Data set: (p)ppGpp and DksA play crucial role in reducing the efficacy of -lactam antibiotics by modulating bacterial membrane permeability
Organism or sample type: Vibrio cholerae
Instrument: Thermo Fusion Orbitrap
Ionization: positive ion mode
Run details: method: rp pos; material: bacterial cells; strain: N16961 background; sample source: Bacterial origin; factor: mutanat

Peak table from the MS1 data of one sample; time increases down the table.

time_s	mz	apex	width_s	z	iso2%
194	258.2509	6.5e3	73	-	-
194	163.0390	4.3e3	18	-	-
194	630.0711	4.2e3	20	-	-
196	225.2213	9.6e3	436	-	-
196	281.2477	7.7e3	34	-	-
196	214.0897	7.4e3	39	-	-
196	225.0430	6.9e3	161	-	-
196	194.1621	6.5e3	76	-	-
196	241.1799	5.6e3	83	-	-
196	189.0006	4.3e3	7	-	-
196	173.0799	4.3e3	11	-	-
196	236.2091	4.2e3	16	-	-
196	158.0813	4.1e3	23	-	-
198	127.0503	4.1e4	9	-	-
198	130.9653	2.3e4	71	-	-
198	161.0122	1.2e4	113	-	-
198	183.1015	9.8e3	27	-	-
198	179.1064	5.4e3	9	-	-
198	100.0758	5.3e3	76	-	-
198	376.2597	5.0e3	21	-	-
199	171.1744	1.4e4	181	-	-
199	141.0910	1.3e4	25	-	-
199	108.0809	8.4e3	347	-	-
199	165.1274	6.2e3	113	-	-
199	237.1842	5.4e3	18	-	-
199	225.1487	4.8e3	48	-	-
199	151.9747	4.0e3	16	-	-
201	223.2057	1.4e4	511	-	-
201	129.0546	1.1e4	16	-	-
201	248.9674	7.7e3	124	-	-
201	128.1152	6.7e3	218	-	-
201	449.1217	5.6e3	34	-	-
201	362.1388	5.3e3	67	-	-
201	81.0449	4.6e3	44	-	-
201	428.3819	4.4e3	18	-	-
203	165.0910	4.0e4	21	1	-
203	99.1170	1.9e4	195	-	-
203	169.0472	1.5e4	9	-	-
203	167.9716	7.6e3	140	-	-
203	155.0703	7.0e3	174	-	-
203	115.0389	6.4e3	16	-	-
203	211.1329	5.6e3	48	-	-
203	173.0798	4.9e3	19	-	-
203	142.1308	4.4e3	16	-	-
203	207.2108	4.2e3	37	-	-
203	222.1125	4.2e3	25	-	-
203	189.9923	3.4e3	25	-	-
205	281.0512	1.4e4	151	-	-
205	234.1337	9.4e3	16	-	-
205	165.1638	6.3e3	175	-	-
205	213.1486	6.1e3	78	-	-
205	276.1079	5.6e3	37	-	-
205	299.1264	5.5e3	131	-	-
205	218.1833	4.4e3	21	-	-
205	245.9490	4.0e3	12	-	-
206	306.0810	2.8e4	9	-	-
206	82.0734	1.5e4	250	-	-
206	178.9638	7.6e3	138	-	-
206	225.1962	6.3e3	64	-	-
206	131.1067	6.1e3	138	-	-
206	223.1604	5.8e3	44	-	-
206	241.2051	4.4e3	28	-	-
208	259.0925	2.1e4	7	-	-
208	233.1496	1.4e4	7	-	-
208	307.1905	6.6e3	115	-	-
208	115.0387	6.2e3	14	-	-
208	251.1062	5.7e3	7	-	-
208	139.1393	5.1e3	74	-	-
210	148.9758	4.0e4	19	-	-
210	133.1013	1.4e4	294	-	-
210	221.1900	1.4e4	431	-	-
210	455.4073	7.1e3	43	-	-
210	203.1643	6.9e3	35	-	-
210	391.1825	6.7e3	7	-	-
210	193.1208	6.2e3	90	-	-
210	93.0128	5.2e3	73	-	-
210	281.0746	4.7e3	11	-	-
210	241.2527	4.7e3	60	-	-
210	223.0966	4.6e3	25	-	-
210	313.2141	4.2e3	11	-	-
210	243.1956	3.3e3	25	-	-
212	464.1307	5.2e3	39	-	-
212	104.0707	4.8e3	11	-	-
212	431.0858	3.6e3	14	-	-
213	333.1853	1.7e4	156	-	-
213	177.9923	1.1e4	154	-	-
213	176.9845	7.0e3	163	-	-
213	113.0234	5.9e3	69	-	-
213	161.9696	5.8e3	103	-	-
213	86.1047	5.7e3	167	-	-
213	237.1847	5.6e3	25	-	-
213	215.2006	5.0e3	27	-	-
213	143.9591	4.9e3	27	-	-
213	128.1071	4.1e3	18	-	-
213	95.0605	4.1e3	16	-	-
213	143.0340	4.0e3	21	-	-
215	680.1101	2.7e4	35	-	-
215	251.0638	2.0e4	7	-	-
215	110.1046	8.8e3	30	-	-
215	227.1642	5.6e3	41	-	-
215	143.9969	5.5e3	27	-	-
215	226.1591	4.7e3	53	-	-
215	102.1279	4.3e3	27	-	-
215	141.0547	4.1e3	41	-	-
217	159.1380	1.2e4	213	-	-
217	288.2251	7.4e3	71	-	-
217	225.1824	6.1e3	80	-	-
217	117.0547	5.9e3	76	-	-
217	203.0163	5.1e3	30	-	-
217	177.0071	5.0e3	48	-	-
219	702.0921	9.8e3	28	-	-
219	195.1229	7.5e3	12	-	-
219	666.2829	7.3e3	14	-	-
219	241.9541	5.0e3	46	-	-
219	80.9480	4.9e3	16	-	-
219	159.1129	4.8e3	37	-	-
219	724.0746	3.8e3	12	-	-
221	535.1885	3.7e4	7	-	-
221	234.0972	2.9e4	32	-	-
221	453.2143	2.5e4	7	2	-
221	314.0918	1.3e4	5	-	-
221	135.0233	6.8e3	12	-	-
221	256.0792	6.7e3	23	-	-
221	251.2007	4.0e3	11	-	-
221	279.2725	3.8e3	21	-	-
221	175.9853	3.4e3	12	-	-
222	269.1014	4.7e4	7	-	-
222	136.0618	4.6e4	7	-	-
222	227.9383	1.0e4	151	-	-
222	332.2796	7.1e3	16	-	-
222	333.1771	6.1e3	11	-	-
222	302.1721	5.1e3	69	-	-
222	257.2112	3.6e3	19	-	-
222	134.0894	3.4e3	16	-	-
224	129.0547	3.7e4	9	-	-
224	235.1541	7.4e3	76	-	-
226	120.9809	1.6e4	25	-	-
226	378.0810	1.3e4	7	-	-
226	184.0581	1.1e4	39	-	-
226	147.0139	1.0e4	165	-	-
226	318.1662	1.0e4	7	-	-
226	195.1380	7.3e3	80	-	-
226	193.0287	7.2e3	128	-	-
226	159.1016	6.9e3	209	-	-
226	394.3471	5.3e3	23	-	-
226	236.2090	5.2e3	11	-	-
226	152.0165	3.5e3	21	-	-
228	239.1617	4.9e4	83	-	-
228	389.2032	3.5e4	7	-	-
228	165.0910	3.3e4	80	-	-
228	346.0548	1.4e4	21	-	-
228	441.2977	1.4e4	124	-	-
228	141.0910	1.2e4	18	-	-
228	691.1022	7.8e3	21	-	-
228	165.1387	7.5e3	76	-	-
228	247.2268	6.7e3	108	-	-
228	681.1135	6.3e3	28	-	-
228	107.9669	5.1e3	32	-	-
228	136.9896	4.5e3	11	-	-
228	165.1275	4.2e3	9	-	-
228	112.0839	3.9e3	18	-	-
229	526.6411	4.2e4	18	2	-
229	468.1021	7.0e3	69	-	-
231	219.1339	3.0e4	7	-	-
233	565.3207	3.8e4	7	-	-
233	369.0129	3.7e4	7	-	-
233	385.0571	3.4e4	7	-	-
233	563.6481	2.2e4	7	-	-
233	337.0630	1.7e4	7	-	-
233	417.0833	1.3e4	7	-	-
233	183.1015	1.1e4	42	-	-
233	576.1281	1.1e4	7	-	-
233	137.0599	9.4e3	48	-	-
235	400.0314	3.3e4	7	-	-
235	314.1458	2.8e4	7	-	-
235	551.3053	1.6e4	7	-	-
235	356.1566	1.4e4	7	-	-
235	402.1621	1.2e4	7	-	-
235	399.0461	7.8e3	7	-	-
235	527.6439	4.9e3	14	-	-
236	290.1710	3.3e4	9	-	-
238	589.1725	2.7e4	5	-	-
238	322.0549	1.3e4	11	-	-
238	368.0514	1.2e4	9	-	-
238	136.1050	4.9e3	34	-	-
240	227.9384	7.2e3	62	-	-
240	449.1218	6.7e3	18	-	-
240	208.1778	6.7e3	206	-	-
240	174.1278	5.5e3	90	-	-
242	666.2830	5.0e4	9	-	-
242	260.1605	1.0e4	9	-	-
242	680.1102	9.5e3	21	-	-
242	902.1715	6.7e3	11	-	-
242	255.1955	5.9e3	105	-	-
242	80.9480	4.5e3	14	-	-
244	880.1896	1.7e4	12	1	-
244	276.1191	1.4e4	12	-	-
244	193.0288	6.3e3	34	-	-
244	322.9929	6.2e3	19	-	-
244	237.1849	5.4e3	25	-	-
244	165.1387	5.2e3	18	-	-
244	207.2107	5.1e3	11	-	-
244	203.1431	4.0e3	16	-	-
245	334.1610	2.9e4	11	-	-
245	173.0784	1.6e4	9	-	-
245	141.0910	1.3e4	11	-	-
245	605.6759	1.1e4	16	-	-
245	163.0605	8.6e3	232	-	-
245	100.1122	7.9e3	330	-	-
245	107.9669	6.8e3	18	-	-
245	74.0683	5.1e3	14	-	-
245	256.1601	4.3e3	11	-	-
245	129.0659	4.1e3	11	-	-
247	291.0491	3.3e4	7	-	-
247	317.1821	1.2e4	11	-	-
247	468.1017	1.0e4	12	-	-
247	361.1719	8.6e3	11	-	-
247	332.2796	6.1e3	11	-	-
247	248.9674	5.0e3	18	-	-
247	95.0605	4.5e3	16	-	-
247	116.0166	4.3e3	16	-	-
249	737.3201	4.7e4	7	-	-
249	127.0503	2.4e4	7	-	-
249	195.1232	2.0e4	9	-	-
249	189.1234	2.0e4	12	-	-
249	198.0373	6.6e3	16	-	-
249	165.1274	5.7e3	34	-	-
249	155.0703	5.7e3	34	-	-
249	241.9541	5.2e3	18	-	-
249	236.2090	4.4e3	12	-	-
249	464.1314	4.1e3	16	-	-
251	246.2064	3.2e4	7	-	-
251	222.1125	7.9e3	34	-	-
251	302.1719	7.1e3	21	-	-
251	213.1486	6.8e3	19	-	-
251	151.9746	5.5e3	19	-	-
251	298.0861	5.3e3	19	-	-
251	193.1223	5.2e3	16	-	-
251	242.2196	4.4e3	18	-	-
252	139.0754	2.4e4	99	-	-
252	177.1638	1.2e4	351	-	-
252	593.1578	1.0e4	465	-	-
252	77.0599	8.2e3	94	-	-
252	143.0816	6.0e3	14	-	-
252	225.1846	5.8e3	105	-	-
252	195.1380	5.7e3	14	-	-
252	81.0530	4.5e3	12	-	-
252	100.0394	4.1e3	11	-	-
254	285.0516	3.5e4	7	-	-
254	464.0816	1.3e4	11	-	-
254	378.1021	1.0e4	11	-	-
254	229.1799	6.6e3	37	-	-
254	247.2268	6.1e3	19	-	-
254	112.0758	4.3e3	16	-	-
256	181.9872	1.6e4	264	-	-
256	375.2239	1.3e4	11	-	-
256	562.1597	1.2e4	9	-	-
256	455.4071	7.2e3	18	-	-
256	163.0390	5.7e3	19	-	-
256	203.1067	5.3e3	25	-	-
256	285.2425	5.3e3	25	-	-
258	345.2133	2.4e4	9	-	-
258	793.2736	1.9e4	16	-	-
258	444.0671	1.6e4	14	-	-
258	227.0638	1.2e4	19	-	-
258	253.2164	1.1e4	262	-	-
258	235.2462	7.5e3	115	-	-
258	375.1877	7.4e3	21	-	-
258	205.0819	7.1e3	21	-	-
258	280.9936	6.8e3	19	-	-
258	150.0060	5.3e3	12	-	-
258	136.0758	4.9e3	11	-	-
260	208.1332	1.5e4	12	-	-
260	141.0910	1.4e4	16	-	-
260	203.0162	7.8e3	199	-	-
260	281.2476	6.5e3	41	-	-
260	190.0711	5.1e3	14	-	-
261	627.6428	4.6e4	7	-	-
261	630.6517	3.5e4	7	-	-
261	395.6770	3.1e4	7	-	-
261	620.6481	2.9e4	5	-	-
261	635.6271	2.9e4	7	-	-
261	638.6345	1.6e4	9	-	-
261	649.6252	8.7e3	14	-	-
261	150.1125	5.3e3	32	-	-
263	363.1763	2.6e4	7	-	-
263	376.6459	1.7e4	14	-	-
263	405.1982	1.3e4	11	-	-
263	139.1393	4.9e3	12	-	-
265	186.0761	4.8e4	7	-	-
265	320.0717	3.7e4	7	-	-
265	318.1660	2.1e4	9	-	-
265	138.0550	1.9e4	12	-	-
265	163.1482	4.8e3	53	-	-
267	215.1390	1.7e4	18	-	-
267	192.1383	8.1e3	23	-	-
268	259.0925	3.4e4	7	-	-
268	586.1883	1.9e4	14	2	-
268	250.2013	4.6e3	19	-	-
270	374.6304	3.8e4	7	-	-
270	348.1766	3.5e4	7	-	-
270	388.2105	2.7e4	11	-	-
270	100.0758	1.7e4	25	-	-
270	212.0529	1.5e4	18	-	-
270	183.1015	1.1e4	23	-	-
272	403.2301	1.2e4	9	-	-
272	472.5778	1.0e4	11	-	-
272	922.3160	7.2e3	14	-	-
272	176.9845	6.4e3	34	-	-
272	332.2797	5.5e3	11	-	-
272	164.9790	5.1e3	14	-	-
274	381.6382	4.1e4	7	-	-
274	320.0966	3.4e4	7	-	-
274	332.1817	2.4e4	5	-	-
274	768.1225	2.0e4	20	-	-
274	359.2290	1.2e4	9	-	-
274	762.2687	1.1e4	7	-	-
275	830.3392	3.9e4	5	-	-
275	395.6770	2.4e4	7	-	-
275	479.2432	2.3e4	7	-	-
275	181.0711	8.5e3	218	-	-
275	389.2032	5.5e3	16	-	-
275	227.1643	5.2e3	14	-	-
275	239.1490	4.3e3	11	-	-
277	361.2082	1.1e4	11	-	-
277	385.6953	9.9e3	9	-	-
277	241.2049	5.8e3	16	-	-
277	172.1413	4.3e3	55	-	-
277	197.1157	3.6e3	16	-	-
279	347.1926	3.7e4	7	-	-
279	547.1647	2.6e4	7	-	-
279	298.0820	9.5e3	59	-	-
279	286.1762	9.1e3	9	-	-
279	280.9936	8.0e3	165	-	-
281	317.1821	1.2e4	16	-	-
281	290.1711	1.1e4	14	-	-
281	287.0738	8.8e3	7	-	-
281	129.0547	8.6e3	71	-	-
281	498.2491	8.4e3	9	-	-
283	748.2532	1.5e4	7	-	-
283	417.2344	1.1e4	9	-	-
283	224.0670	5.3e3	34	-	-
283	150.0059	4.6e3	32	-	-
284	246.1449	3.0e4	11	-	-
284	183.1014	8.5e3	14	-	-
284	479.1435	6.0e3	18	-	-
284	141.0660	4.6e3	21	-	-
286	403.1276	4.7e4	270	-	-
286	432.5947	1.6e4	5	-	-
286	390.1871	8.1e3	12	-	-
286	299.1264	6.4e3	62	-	-
286	322.9929	3.9e3	11	-	-
288	537.0992	2.7e4	12	2	-
288	283.1265	1.6e4	7	-	-
288	548.0902	1.1e4	14	-	-
288	405.1246	8.9e3	204	-	-
288	563.5548	8.2e3	18	-	-
288	115.0389	7.6e3	90	-	-
288	203.1278	5.1e3	27	-	-
288	158.1258	4.8e3	20	-	-
288	370.1359	4.5e3	18	-	-
288	193.1224	4.5e3	12	-	-
288	225.1478	4.0e3	14	-	-
290	162.9914	3.6e4	81	-	-
290	271.0327	2.3e4	18	-	-
290	141.0910	1.4e4	25	-	-
290	400.1464	9.1e3	7	-	-
290	185.0421	6.3e3	27	-	-
290	278.1347	5.5e3	16	-	-
290	165.1638	5.1e3	27	-	-
291	196.0968	4.4e4	7	-	-
291	215.0663	4.3e4	18	-	-
291	250.1034	4.2e4	18	-	-
291	187.0714	2.3e4	21	-	-
291	136.0758	5.9e3	18	-	-
291	213.1486	5.7e3	44	-	-
291	236.2090	5.1e3	32	-	-
291	241.9541	4.7e3	12	-	-
293	165.1274	6.7e3	137	-	-
293	238.0789	6.0e3	76	-	-
293	172.9770	5.9e3	18	-	-
293	137.0597	5.7e3	62	-	-
293	179.1062	4.9e3	44	-	-
293	161.0961	4.2e3	16	-	-
295	217.1047	2.5e4	7	-	-
295	274.1762	2.0e4	11	-	-
295	195.1228	1.8e4	9	-	-
295	334.1975	1.1e4	9	-	-
295	183.1012	8.3e3	12	-	-
295	164.9801	6.0e3	21	-	-
295	163.0182	5.8e3	18	-	-
295	391.1090	5.6e3	20	-	-
295	128.1071	4.9e3	18	-	-
295	251.2007	4.8e3	20	-	-
297	189.1234	4.5e4	7	-	-
297	212.1212	3.3e4	7	-	-
297	121.0077	3.0e4	300	-	-
297	269.2115	1.5e4	465	-	-
297	167.1067	1.5e4	83	-	-
297	423.2351	1.4e4	7	-	-
